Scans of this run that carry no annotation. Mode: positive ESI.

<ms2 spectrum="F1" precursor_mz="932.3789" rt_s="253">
<x>172.1117 188.1435 201.1157 231.0599 233.0604 278.0946 285.1033 295.1217 302.1314 303.1256 306.1274 392.1697 393.1742 479.1935 494.2141 495.2128 513.2202 514.2216 526.7300 679.2419 689.8542 721.3134 722.2341 723.2492 904.3855 905.3715 930.3593 932.3741</x>
<intensity>267 75 79 75 76 257 312 92 183 94 81 376 165 82 95 78 480 100 91 78 97 91 201 100 242 76 131 999</intensity>
</ms2>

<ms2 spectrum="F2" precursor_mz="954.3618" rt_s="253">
<x>145.1033 172.1089 187.1134 209.0905 209.1423 221.0505 231.1048 305.9046 353.1002 357.1433 412.3112 414.1529 428.2023 435.7971 449.1602 453.2526 484.0811 491.6819 535.2004 537.1868 563.0602 626.2878 822.3455 835.2607 854.8098 907.1671 952.3586 954.3608</x>
<intensity>46 47 53 62 59 49 49 53 46 57 51 58 47 49 53 62 54 49 82 48 49 47 47 52 51 47 53 999</intensity>
</ms2>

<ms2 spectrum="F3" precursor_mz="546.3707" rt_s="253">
<x>136.0779 179.1056 208.0701 221.1511 222.1408 231.1048 236.1279 261.1212 267.9969 290.3118 293.9175 319.1651 326.1686 331.0934 331.8435 356.1172 405.1811 411.1239 443.1571 444.4862 459.1633 482.0208 484.5804 499.3196 503.3177 534.6987 543.3255 546.3688</x>
<intensity>85 91 109 74 115 74 91 74 77 103 99 87 101 99 93 79 79 83 89 85 79 77 103 83 95 83 87 999</intensity>
</ms2>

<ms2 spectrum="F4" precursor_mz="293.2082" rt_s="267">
<x>95.0495 133.1066 137.0581 140.1079 142.1191 158.9639 160.1333 163.1479 175.1185 178.1670 184.9922 186.1335 186.9681 188.9655 192.1331 203.8661 214.9243 217.0332 225.1294 236.1265 268.2223 273.2195 275.1931 277.1827 277.2079 291.1536 291.1923 293.2092</x>
<intensity>75 92 75 116 125 79 293 62 86 69 77 70 72 67 62 66 67 70 67 73 66 88 134 111 90 128 92 999</intensity>
</ms2>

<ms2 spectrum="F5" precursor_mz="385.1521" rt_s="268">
<x>105.0723 143.0895 175.1065 179.1112 180.1248 187.0741 210.1397 267.0532 273.1238 273.2258 274.0324 300.0918 307.1351 309.1719 311.1874 315.1942 325.1526 327.2159 336.2272 337.2279 341.0029 342.1100 348.1295 349.2889 382.9639 383.2217 383.3301 385.1501</x>
<intensity>65 74 59 55 54 58 55 59 89 58 69 73 82 95 67 100 71 59 82 67 71 69 63 70 55 261 77 999</intensity>
</ms2>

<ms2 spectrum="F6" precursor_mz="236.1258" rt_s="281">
<x>101.9418 111.0131 134.9774 135.0769 149.0180 154.9679 157.9528 162.9697 163.0688 172.9427 179.0338 187.0058 193.1161 193.9745 204.1034 215.1136 219.1313 221.1245 234.1835 236.1260</x>
<intensity>104 86 77 69 79 104 65 93 67 67 69 85 70 85 199 88 76 77 145 999</intensity>
</ms2>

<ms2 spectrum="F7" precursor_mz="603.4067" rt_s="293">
<x>170.1068 231.1440 258.1611 259.1277 307.1659 313.1706 314.1779 333.0700 334.2297 336.2497 341.1493 351.1729 360.2303 379.9274 386.1597 390.2969 429.1211 476.7393 478.2353 488.3334 521.4400 537.0159 550.1569 555.8387 561.2480 597.7809 600.2683 603.4043</x>
<intensity>71 60 59 67 58 115 64 60 66 102 64 66 78 59 59 59 68 62 60 63 67 67 59 63 59 62 60 999</intensity>
</ms2>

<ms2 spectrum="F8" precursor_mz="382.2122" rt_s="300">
<x>104.0447 133.0631 134.0959 143.1063 152.0463 235.1043 246.9750 265.8548 268.1606 272.9696 281.2389 293.1818 295.9487 303.1617 310.1705 315.0937 315.1608 321.1734 325.1711 337.2247 341.1872 343.1384 345.1876 348.0741 349.0588 361.2294 379.2051 382.2122</x>
<intensity>84 58 66 65 62 59 64 55 54 56 56 55 56 56 54 64 59 65 82 56 68 53 58 78 61 55 56 999</intensity>
</ms2>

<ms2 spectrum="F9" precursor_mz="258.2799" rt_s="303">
<x>95.0844 105.0702 109.0632 110.1028 115.9615 124.1200 133.0078 133.0858 133.1019 168.1400 189.0829 189.1623 192.9836 198.9148 200.1518 201.0171 204.1365 207.1928 214.9212 217.0799 219.2080 220.2171 237.1100 250.7579 256.2548 258.2777</x>
<intensity>66 71 86 87 120 80 64 109 77 71 139 78 77 75 84 64 69 87 69 104 69 71 115 75 118 999</intensity>
</ms2>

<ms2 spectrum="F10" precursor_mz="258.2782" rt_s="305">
<x>105.0724 136.1244 139.1108 149.1333 153.1307 154.1295 170.0683 177.1378 179.1087 182.0771 195.0991 204.1407 207.1701 211.0294 214.1402 215.1900 216.1077 216.1516 219.2113 224.0706 226.1280 232.8300 239.1034 239.1588 253.2732 255.2058 256.2606 258.2781</x>
<intensity>71 61 62 61 65 109 61 65 61 64 64 64 109 68 75 68 77 80 77 72 65 79 62 62 65 62 155 999</intensity>
</ms2>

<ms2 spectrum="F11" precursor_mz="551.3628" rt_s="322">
<x>119.0162 167.0142 179.1167 217.1241 234.1255 251.1375 263.1311 264.0933 264.1321 279.1925 281.1404 283.1577 293.1339 293.2065 295.1579 296.1614 299.1464 301.1757 313.1685 314.1692 315.1641 384.7188 417.2897 473.3336 523.5886 539.5245 549.2950 551.3613</x>
<intensity>57 58 54 84 48 74 634 48 139 245 264 45 46 175 999 83 72 50 351 91 77 55 51 45 52 48 48 979</intensity>
</ms2>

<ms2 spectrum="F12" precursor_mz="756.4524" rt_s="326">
<x>189.0502 207.0955 215.0701 233.1519 244.0092 260.0549 277.1183 279.1921 281.2017 295.1595 296.1674 301.1729 303.1960 322.0629 339.2484 353.2092 414.1122 416.2047 462.6702 477.1922 498.3230 549.3040 562.7589 577.7440 598.3250 602.2109 668.3166 756.4514</x>
<intensity>77 75 87 98 82 112 82 150 82 93 75 77 108 86 75 77 93 89 77 87 86 91 94 84 126 79 77 999</intensity>
</ms2>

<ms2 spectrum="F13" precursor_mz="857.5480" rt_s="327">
<x>124.9910 149.1010 159.0859 264.1280 287.1608 297.1105 301.1745 302.1766 303.1894 304.1848 314.1864 317.1497 319.1732 343.1421 345.2098 350.1715 443.1794 493.1850 531.2817 564.2999 573.3436 574.3438 578.3507 579.3698 604.2625 733.4250 826.3026 857.5554</x>
<intensity>99 89 97 95 82 110 999 319 82 89 106 89 99 82 95 82 82 91 108 87 85 95 146 148 85 97 93 446</intensity>
</ms2>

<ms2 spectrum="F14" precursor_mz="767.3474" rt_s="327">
<x>130.0385 160.0387 178.0875 225.0908 298.9040 301.1791 313.1254 313.1677 327.1610 336.2204 385.1409 429.2998 432.2326 441.1705 453.2836 467.2284 497.1665 497.3041 510.2586 523.2157 619.2617 642.9299 762.0998 763.4066 763.5070 764.3995 765.4080 767.3451</x>
<intensity>75 93 108 93 80 137 79 82 77 93 75 90 90 84 95 88 80 77 80 84 80 79 97 243 93 287 176 999</intensity>
</ms2>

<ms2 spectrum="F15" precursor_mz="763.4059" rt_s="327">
<x>135.1258 136.0435 173.0821 190.1274 232.1141 236.1124 245.1300 246.1219 248.1368 279.1880 313.2241 314.1794 327.1680 341.1247 382.1704 429.2421 490.2677 495.2202 501.3289 506.2607 517.1376 668.7858 692.2997 694.3645 732.5090 760.3730 761.3772 763.4026</x>
<intensity>136 84 105 119 122 84 93 93 95 84 115 107 157 126 89 146 91 89 91 101 95 103 93 101 109 95 144 999</intensity>
</ms2>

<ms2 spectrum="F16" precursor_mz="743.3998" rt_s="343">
<x>133.0998 141.0684 151.0759 180.0556 202.9748 205.1184 219.0287 235.1042 270.0999 302.0882 305.0566 327.1442 381.1726 385.1980 467.3228 471.2030 478.2105 533.3110 585.1543 621.2936 629.3063 629.3463 630.3095 630.3752 631.3334 706.7963 741.4415 743.3952</x>
<intensity>67 60 80 56 61 63 57 56 56 54 66 60 56 60 61 66 63 60 57 54 61 56 90 57 95 90 54 999</intensity>
</ms2>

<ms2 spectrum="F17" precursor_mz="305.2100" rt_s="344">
<x>107.0833 123.1112 125.0542 145.1013 147.1124 151.1127 161.0574 175.1673 179.1487 201.1332 215.1755 216.9454 230.8846 235.2538 243.0466 244.8184 267.7337 273.1077 276.1851 278.2130 286.2205 286.8471 287.1169 290.2617 303.0986 303.1634 303.2340 305.2099</x>
<intensity>60 87 62 80 66 80 66 69 63 74 60 77 63 75 98 74 72 75 93 63 75 68 65 86 71 63 131 999</intensity>
</ms2>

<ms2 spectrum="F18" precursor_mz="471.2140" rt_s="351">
<x>113.0231 145.1207 151.0952 158.1061 159.1037 175.0991 177.1064 185.1307 215.0650 278.1605 285.1311 286.9218 309.1659 315.1225 370.2430 380.6978 397.6783 402.1839 405.3032 433.2063 436.2472 437.2680 440.4316 454.2170 456.3531 468.2523 469.2542 471.2115</x>
<intensity>80 80 85 80 95 89 113 147 85 93 82 91 84 87 89 91 84 93 117 93 126 104 104 98 84 85 113 999</intensity>
</ms2>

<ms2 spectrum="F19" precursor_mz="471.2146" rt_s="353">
<x>115.0399 119.0903 149.0258 159.0759 163.1481 213.0805 230.0948 272.9962 280.2420 345.1509 355.2327 372.7745 373.2857 374.2823 387.2493 401.8882 405.1786 407.2191 407.2769 423.7142 427.1913 436.2703 437.2609 438.2611 439.2706 469.2826 469.3417 471.2154</x>
<intensity>40 45 40 57 40 43 39 44 43 44 44 40 74 55 45 47 41 78 44 41 40 39 81 60 54 60 40 999</intensity>
</ms2>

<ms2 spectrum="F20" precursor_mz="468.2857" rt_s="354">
<x>151.0951 159.0790 164.1060 190.1250 196.0756 212.0812 213.0634 214.0697 230.0922 231.1017 243.9403 251.0728 255.9816 276.2272 295.1949 304.2637 315.8385 321.0879 352.1209 392.3118 407.2684 418.2121 436.2607 437.2654 438.2534 439.2624 466.5232 468.2830</x>
<intensity>363 380 355 528 363 405 405 471 503 330 454 454 421 347 446 347 454 363 363 347 462 388 991 446 371 355 999 495</intensity>
</ms2>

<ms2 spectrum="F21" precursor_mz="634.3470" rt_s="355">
<x>129.0549 149.0932 153.0560 163.0394 193.0385 214.0959 216.0368 224.1998 237.1924 255.1065 256.2255 343.2256 369.1759 371.1607 400.0571 418.2527 468.6517 470.2386 485.6760 511.2507 572.4019 578.3298 608.1560 618.4523 630.8130 631.3547 632.8441 634.3466</x>
<intensity>71 55 59 56 57 55 60 60 56 75 75 108 79 62 57 68 77 68 75 79 56 108 56 61 61 68 59 999</intensity>
</ms2>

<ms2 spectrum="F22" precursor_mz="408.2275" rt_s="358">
<x>145.0987 208.1422 210.0503 277.1845 283.7841 285.1605 287.1637 300.1125 307.2083 317.6597 325.8887 330.0915 342.1542 343.2337 349.2182 354.9581 359.1966 365.1812 365.8394 377.1362 388.1694 388.3184 397.1929 398.2209 406.2858 406.3275 406.7215 408.2253</x>
<intensity>36 35 40 38 46 43 38 49 36 41 35 38 40 35 40 46 41 41 48 39 53 46 41 35 58 40 38 999</intensity>
</ms2>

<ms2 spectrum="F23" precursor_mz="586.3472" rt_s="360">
<x>115.0161 162.0666 210.1512 212.0858 250.1721 311.1628 313.1601 330.1819 331.2242 359.2012 377.1985 429.2368 431.4254 444.1805 461.2455 483.1101 527.5395 529.2025 541.1016 542.3107 556.3606 558.3481 568.2726 583.2775 584.2921 584.3629 584.4152 586.3449</x>
<intensity>73 64 67 61 56 68 59 64 91 208 184 149 67 61 61 70 70 70 58 67 62 59 61 67 67 68 95 999</intensity>
</ms2>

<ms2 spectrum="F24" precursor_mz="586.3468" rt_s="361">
<x>127.1090 171.0584 175.0864 209.0879 210.1569 212.0800 254.8972 297.0757 315.1736 333.1799 359.2001 362.2053 377.1983 390.7183 429.2386 431.2600 473.2611 492.8394 517.5350 518.9623 523.6108 542.3105 551.8583 558.3528 568.1491 583.3465 584.3100 586.3463</x>
<intensity>28 27 33 30 28 33 27 31 52 41 31 34 32 29 127 28 66 30 32 30 32 32 32 42 30 33 33 999</intensity>
</ms2>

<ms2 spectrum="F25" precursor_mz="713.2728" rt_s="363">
<x>121.1054 123.0802 134.0198 137.0598 158.1283 193.0833 267.1380 293.1783 302.1540 331.2065 338.2889 410.1569 421.2592 434.8016 474.0154 506.2290 549.0992 575.3358 588.3602 595.7357 636.3484 639.2493 650.7602 668.2348 683.3162 711.2726 711.4059 713.2701</x>
<intensity>90 124 84 98 104 82 140 98 110 90 84 82 84 84 88 96 84 84 104 116 94 124 106 100 108 736 132 999</intensity>
</ms2>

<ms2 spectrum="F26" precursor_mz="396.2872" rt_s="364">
<x>133.1018 163.1476 166.9805 185.1218 203.0992 215.1429 225.9899 245.0608 253.1872 264.1726 287.0117 308.1786 319.2044 321.2376 331.1841 334.2518 334.9544 337.1886 339.1581 355.0065 357.1660 366.1284 372.2547 393.1877 394.2135 394.2628 394.7451 396.2864</x>
<intensity>49 45 50 64 45 46 50 45 48 54 61 52 49 91 54 46 46 50 47 57 57 50 55 53 49 65 48 999</intensity>
</ms2>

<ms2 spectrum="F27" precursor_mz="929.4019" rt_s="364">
<x>95.0843 158.9675 189.0853 200.0897 281.0997 309.1331 337.2093 395.1577 407.2109 453.1727 467.1971 471.1816 481.1953 482.2133 529.1036 557.2109 567.2361 568.2542 643.2411 653.2872 654.2873 739.3005 740.3035 741.3244 826.3472 855.8521 901.3442 929.3932</x>
<intensity>88 82 93 88 175 132 82 132 90 141 153 156 114 149 88 143 145 179 137 114 126 177 101 97 116 84 84 999</intensity>
</ms2>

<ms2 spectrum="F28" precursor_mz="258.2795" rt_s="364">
<x>133.1041 169.1090 171.9419 179.9644 187.0576 189.1579 193.0083 199.1084 203.1276 219.0990 228.1102 231.0504 235.1220 256.2702 256.2990 258.2777</x>
<intensity>80 84 84 96 94 54 78 76 116 88 78 90 98 180 441 999</intensity>
</ms2>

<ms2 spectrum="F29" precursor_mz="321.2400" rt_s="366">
<x>84.9444 111.1206 111.1409 137.0896 160.1338 161.1428 182.1629 184.1372 198.1796 218.1188 225.0093 235.8883 237.2168 238.1066 245.2319 263.2479 277.1242 277.9100 278.7235 280.0508 300.1911 302.2049 303.2278 304.2219 318.2055 319.0952 319.2210 321.2380</x>
<intensity>19 32 23 20 25 24 30 25 19 27 21 20 20 20 19 22 24 26 22 27 22 20 115 22 19 22 23 999</intensity>
</ms2>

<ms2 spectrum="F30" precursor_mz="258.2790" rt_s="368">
<x>109.1068 123.1198 129.0912 129.9837 131.1025 133.0860 169.9720 180.1166 199.8674 207.1698 208.1765 209.1770 217.2352 219.1017 220.1089 236.0966 238.1438 240.2708 256.2612 256.3007 258.2776</x>
<intensity>60 65 51 45 59 55 47 56 44 58 42 53 43 107 66 40 58 56 87 251 999</intensity>
</ms2>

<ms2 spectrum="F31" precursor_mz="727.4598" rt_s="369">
<x>167.0680 183.0587 197.9782 212.0973 214.1719 226.9503 281.1114 327.1868 343.2150 369.1202 381.7999 404.2724 435.6603 441.3115 469.2945 474.7601 529.1357 540.8143 560.0468 660.8455 666.1874 669.3505 673.3057 676.4285 682.0556 687.2799 698.3228 727.4566</x>
<intensity>72 79 86 75 77 93 84 73 93 87 77 73 79 107 75 79 91 96 73 94 75 80 75 79 80 77 73 999</intensity>
</ms2>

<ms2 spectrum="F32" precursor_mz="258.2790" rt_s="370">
<x>120.0454 133.1019 166.1100 167.0373 179.9726 181.0770 184.8838 185.0191 189.1661 196.0899 201.8816 206.1114 210.1138 214.0381 217.0976 217.1328 219.1084 219.2082 227.0925 235.1253 249.1250 255.0658 255.1135 255.2661 256.1731 256.2655 256.2940 258.2786</x>
<intensity>66 69 62 56 60 54 62 54 86 50 49 62 65 54 52 55 49 52 57 76 60 59 51 50 51 97 76 999</intensity>
</ms2>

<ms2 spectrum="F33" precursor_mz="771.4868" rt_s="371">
<x>112.9827 226.9519 249.1662 257.1459 278.2097 292.9160 321.1710 329.0731 369.0752 386.9122 412.1830 429.1124 429.7452 453.2369 477.3232 481.1661 506.2516 549.0155 573.5949 639.3820 649.1368 654.0852 691.2003 737.3270 752.4875 768.3705 769.9547 771.4870</x>
<intensity>32 49 32 32 34 29 33 28 29 30 36 37 35 29 28 28 31 30 28 28 36 30 28 37 30 28 29 999</intensity>
</ms2>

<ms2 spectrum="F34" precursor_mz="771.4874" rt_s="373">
<x>135.0053 195.1128 225.1352 236.1242 277.8044 279.1474 291.2251 304.1912 311.0995 332.1739 366.1021 379.1990 500.7087 578.1647 587.3606 591.0515 634.9298 655.3674 661.2552 686.3727 712.1315 720.3149 725.6075 739.3911 760.9285 767.5340 768.5142 771.4896</x>
<intensity>49 43 44 56 52 58 46 57 57 44 48 55 53 46 43 45 43 52 42 47 46 47 55 46 47 50 45 999</intensity>
</ms2>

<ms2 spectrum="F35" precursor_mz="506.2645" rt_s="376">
<x>137.0782 137.0945 163.1527 165.1058 165.9944 188.0688 192.1027 199.0803 205.0753 229.1514 231.1382 249.1656 279.1627 280.1978 282.8828 290.1357 291.1604 297.1441 299.1580 318.1243 320.2364 343.1413 394.7372 421.2216 451.2846 496.3181 498.6930 506.2625</x>
<intensity>192 238 276 150 150 184 159 217 201 155 176 180 184 188 196 155 201 205 167 196 188 155 201 201 176 167 196 999</intensity>
</ms2>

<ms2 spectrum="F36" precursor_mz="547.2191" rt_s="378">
<x>119.0877 155.0845 167.0217 168.0006 171.0610 173.1000 177.1243 178.1376 211.0291 230.1287 245.1198 254.1415 256.0933 291.2046 300.2227 319.2116 327.0969 372.2164 383.1974 412.9220 451.1875 488.2460 488.2944 529.3854 531.2072 545.1785 545.3206 547.2147</x>
<intensity>76 64 71 82 74 66 82 91 71 68 82 105 68 66 87 74 92 69 91 66 92 89 68 77 79 69 66 999</intensity>
</ms2>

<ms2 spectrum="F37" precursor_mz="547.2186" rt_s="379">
<x>157.0414 167.0116 177.1240 199.0951 205.1220 206.1275 211.0243 212.0685 245.1103 246.1247 248.2024 265.1346 275.9269 287.1338 325.0956 329.1955 338.3070 359.1933 362.9559 387.1429 409.2221 481.2634 488.2245 529.3700 530.3737 532.2382 545.4384 547.2166</x>
<intensity>143 140 173 190 303 186 330 153 133 140 130 137 166 137 283 143 156 193 133 143 146 153 137 536 160 140 156 999</intensity>
</ms2>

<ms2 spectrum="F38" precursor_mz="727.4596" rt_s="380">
<x>132.9850 133.0952 177.1140 186.1147 213.0902 250.1757 256.0811 259.1189 261.1476 274.1547 282.0706 362.1340 371.1683 375.2425 409.2266 458.9836 467.1982 496.3369 511.1266 536.2753 577.2233 583.2448 583.7448 612.3642 645.2938 712.3049 725.4446 727.4569</x>
<intensity>81 101 83 97 96 76 78 80 97 97 89 81 85 81 73 81 90 92 85 83 81 80 81 113 103 85 204 999</intensity>
</ms2>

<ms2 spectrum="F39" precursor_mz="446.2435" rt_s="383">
<x>166.0869 195.0572 241.1974 255.1325 262.1743 264.9238 266.1303 270.1159 270.2239 281.0482 292.2722 298.0886 299.1031 309.0949 314.1400 355.2694 362.2319 375.2447 380.2307 386.2660 388.1811 391.2575 394.6624 420.2381 428.2276 443.2935 444.3047 446.2437</x>
<intensity>53 49 60 55 51 44 50 50 56 42 54 44 43 42 62 48 50 46 53 57 44 51 51 68 57 46 47 999</intensity>
</ms2>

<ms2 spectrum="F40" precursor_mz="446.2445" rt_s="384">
<x>137.1363 203.1416 226.1992 226.9572 239.1521 258.2666 261.9644 286.2869 290.9462 308.1224 375.2479 380.2262 383.1541 402.1698 404.1039 407.9057 411.2569 413.3786 424.1930 426.9017 427.2801 429.3272 434.1947 443.2980 443.3434 443.3873 444.1909 446.2419</x>
<intensity>9 8 9 9 8 8 8 9 12 8 8 10 8 8 10 8 14 9 10 8 9 8 9 8 15 15 9 999</intensity>
</ms2>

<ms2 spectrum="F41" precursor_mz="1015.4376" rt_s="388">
<x>281.1002 341.2033 342.2043 363.2588 395.1616 395.2014 409.2537 453.1708 471.1851 481.2105 539.1584 539.5004 557.2146 567.2433 638.4497 643.2532 653.2799 698.3120 739.3130 740.3192 815.3364 816.3338 825.3295 825.3689 826.3558 903.3708 911.3893 1015.4334</x>
<intensity>120 61 94 61 90 86 71 142 70 191 75 84 175 130 63 92 187 70 125 66 82 85 116 73 100 71 99 999</intensity>
</ms2>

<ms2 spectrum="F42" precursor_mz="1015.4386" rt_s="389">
<x>156.0626 261.1569 281.0993 309.1266 333.1396 341.2235 342.2151 367.1347 385.1391 387.2563 395.1673 427.9064 472.1898 481.1939 539.2214 557.2201 567.2372 574.4810 625.2509 643.2622 653.2780 654.2728 729.3020 739.3168 740.3090 815.3342 826.3521 1015.4339</x>
<intensity>48 46 66 63 55 48 48 104 65 50 82 50 81 54 66 112 60 59 63 64 53 64 60 95 56 89 54 999</intensity>
</ms2>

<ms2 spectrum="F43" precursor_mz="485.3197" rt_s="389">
<x>105.0723 134.1095 149.0570 153.0638 162.1249 191.1411 206.1038 221.1159 226.1427 227.1345 251.2310 258.1295 260.1351 272.1379 273.1692 317.2165 354.2310 363.1075 394.1960 401.2770 419.1372 419.2513 421.2955 467.3096 469.3102 482.2618 483.1101 485.3174</x>
<intensity>81 119 88 77 95 74 81 84 88 102 79 72 79 74 91 88 91 75 82 82 79 75 72 202 74 74 81 999</intensity>
</ms2>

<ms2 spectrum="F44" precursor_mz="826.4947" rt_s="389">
<x>105.0682 219.1021 244.1335 255.1802 260.1255 267.1735 282.0267 285.2142 305.1710 307.2083 341.2067 355.1681 394.2552 432.2940 446.2299 449.1777 508.2321 536.4082 554.8032 631.2493 679.3309 704.3748 707.4362 708.4299 723.5076 782.4685 824.4887 826.4911</x>
<intensity>73 85 66 65 119 70 66 66 79 68 107 68 73 79 85 70 65 70 68 71 77 91 147 85 68 96 65 999</intensity>
</ms2>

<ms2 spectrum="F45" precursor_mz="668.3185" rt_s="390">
<x>118.0735 128.0352 258.0911 288.9186 303.1439 319.2331 331.2315 335.1806 347.1904 360.1893 367.1501 369.1855 375.2513 376.2517 472.2313 473.1487 493.2328 533.0898 538.2859 539.1590 573.3558 580.3587 600.3024 625.4222 627.1506 664.3348 664.4646 668.3267</x>
<intensity>72 107 72 85 81 74 103 87 98 94 92 88 999 131 77 96 74 74 81 76 77 79 76 109 77 76 88 503</intensity>
</ms2>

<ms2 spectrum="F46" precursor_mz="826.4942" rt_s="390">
<x>149.0763 168.0005 217.1208 222.1972 246.1681 258.1133 267.1830 300.1674 329.1697 370.3563 378.4666 386.2343 425.7144 442.2360 478.2879 490.2576 584.1810 671.1331 679.4371 705.3494 705.4779 708.4519 726.4328 764.4996 765.5005 772.2740 808.4760 826.4930</x>
<intensity>33 29 36 28 31 32 38 40 28 30 29 29 49 29 48 34 29 36 29 44 28 46 28 34 29 31 40 999</intensity>
</ms2>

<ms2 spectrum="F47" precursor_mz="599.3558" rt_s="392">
<x>151.0072 162.1375 184.0753 226.9544 237.1099 271.1242 271.1668 281.1581 297.1373 301.1353 303.0986 323.2603 341.2122 359.8455 375.2403 396.9230 398.9104 399.7910 415.2628 427.0995 471.2541 570.1573 585.0811 596.3750 596.5753 597.3387 597.3768 599.3536</x>
<intensity>93 82 84 108 112 84 88 88 103 82 97 86 93 84 101 80 121 103 82 86 82 90 82 200 80 131 161 999</intensity>
</ms2>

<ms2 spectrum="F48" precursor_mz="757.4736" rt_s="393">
<x>149.0960 215.1257 233.0882 318.2101 325.1852 345.2195 351.0060 420.1732 448.2784 456.3137 473.2546 482.2579 562.2989 573.7900 574.3575 610.3439 657.4128 658.3755 659.3817 661.3799 662.3829 673.4088 679.3782 722.1010 736.5305 754.3294 755.5128 757.4724</x>
<intensity>86 74 77 69 67 93 70 67 82 71 83 69 104 82 69 77 67 74 80 579 136 89 76 67 76 90 67 999</intensity>
</ms2>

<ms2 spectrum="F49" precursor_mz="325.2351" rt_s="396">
<x>119.0876 128.9510 145.0984 179.0044 199.1110 245.2725 265.2459 267.1535 283.2598 285.2776 286.3102 297.2227 303.1053 306.2701 309.8647 314.1324 323.2104 323.2539 325.2318</x>
<intensity>75 61 54 73 81 81 52 72 63 115 63 52 79 66 60 64 52 532 999</intensity>
</ms2>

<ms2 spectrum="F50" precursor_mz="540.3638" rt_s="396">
<x>103.9348 144.1100 151.0046 168.1784 170.0860 179.0763 200.1635 210.1511 228.1577 229.1603 236.1192 298.2042 300.1775 325.2418 338.1599 353.2485 371.2528 392.3166 395.2747 436.3165 492.7768 498.3104 501.1980 512.3810 522.3903 524.3755 537.3757 540.3631</x>
<intensity>50 44 54 43 57 43 136 80 218 106 43 76 115 44 48 50 106 42 44 42 44 42 65 42 47 43 46 999</intensity>
</ms2>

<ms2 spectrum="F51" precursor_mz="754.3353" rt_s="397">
<x>169.1244 237.0668 259.1416 265.1923 288.9264 338.2051 345.2316 366.0710 447.2567 448.2647 460.2654 474.2741 522.6177 533.3291 547.3798 562.3126 563.3433 591.3410 600.7529 607.3221 631.2453 658.4050 661.3742 662.3742 663.3821 673.4327 752.3292 754.3339</x>
<intensity>108 108 133 106 118 129 203 106 270 120 249 108 106 148 116 144 211 108 122 110 146 131 999 245 188 122 558 600</intensity>
</ms2>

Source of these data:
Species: Cyanobacteria
Instrument: maXis
Preparation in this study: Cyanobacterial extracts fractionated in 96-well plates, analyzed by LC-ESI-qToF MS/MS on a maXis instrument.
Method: LC-ESI-qToF MS/MS, maXis
Study: Cyanobacteria
